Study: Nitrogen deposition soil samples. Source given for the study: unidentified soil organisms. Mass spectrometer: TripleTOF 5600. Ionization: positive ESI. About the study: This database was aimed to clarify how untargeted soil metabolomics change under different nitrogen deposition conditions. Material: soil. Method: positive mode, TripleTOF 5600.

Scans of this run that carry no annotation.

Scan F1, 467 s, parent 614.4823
614.475 999
597.445 344
337.274 139
597.470 130
133.085 125
89.060 104
415.250 51
177.109 47
327.199 46
327.212 46

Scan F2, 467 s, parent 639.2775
607.251 999
547.236 389
639.285 368
534.214 240
308.296 183
477.370 182
621.283 155
622.482 104
109.103 43
105.072 43

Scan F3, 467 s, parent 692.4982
675.466 999
395.174 467
674.507 444
362.245 325
184.073 232
639.455 216
109.103 89
93.074 82
87.047 40

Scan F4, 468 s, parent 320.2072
121.014 999
285.169 672
203.095 453
118.999 205
285.141 98
104.981 89
274.199 72
75.029 50
57.071 49
274.219 48

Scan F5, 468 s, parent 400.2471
400.244 999
312.229 694
208.059 489
122.098 267
180.066 192
152.070 155
95.088 148
174.098 118
81.078 113
382.233 105

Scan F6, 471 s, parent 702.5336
666.589 999
561.237 405
401.349 396
384.319 374
666.611 357
402.340 302
385.325 285
685.516 155
133.087 152
649.409 135

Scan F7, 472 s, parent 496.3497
299.260 999
496.351 843
317.267 545
184.074 417
479.362 259
425.343 195
80.048 169
95.088 138
85.103 87
81.071 85

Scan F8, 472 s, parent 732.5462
732.540 999
715.487 180
175.098 179
89.062 149
455.266 144
285.185 114
133.085 104
715.504 90
173.129 89
384.322 88

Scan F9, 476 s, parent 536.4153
501.372 999
409.325 194
427.341 178
353.302 125
483.351 78
483.372 64
335.298 55
281.048 52
121.100 46
317.288 42

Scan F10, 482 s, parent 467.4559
228.233 999
240.234 669
431.345 225
325.263 196
239.155 168
153.132 101
111.118 86
201.175 77
83.089 74
119.090 59

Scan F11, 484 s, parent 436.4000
60.084 999
418.362 971
130.161 654
107.088 494
135.084 444
178.063 382
133.066 330
105.070 294
121.065 210
43.059 63

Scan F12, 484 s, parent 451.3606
89.060 999
451.360 900
433.342 734
181.081 475
45.037 449
133.065 407
181.092 285
148.085 258
133.085 244
108.051 220
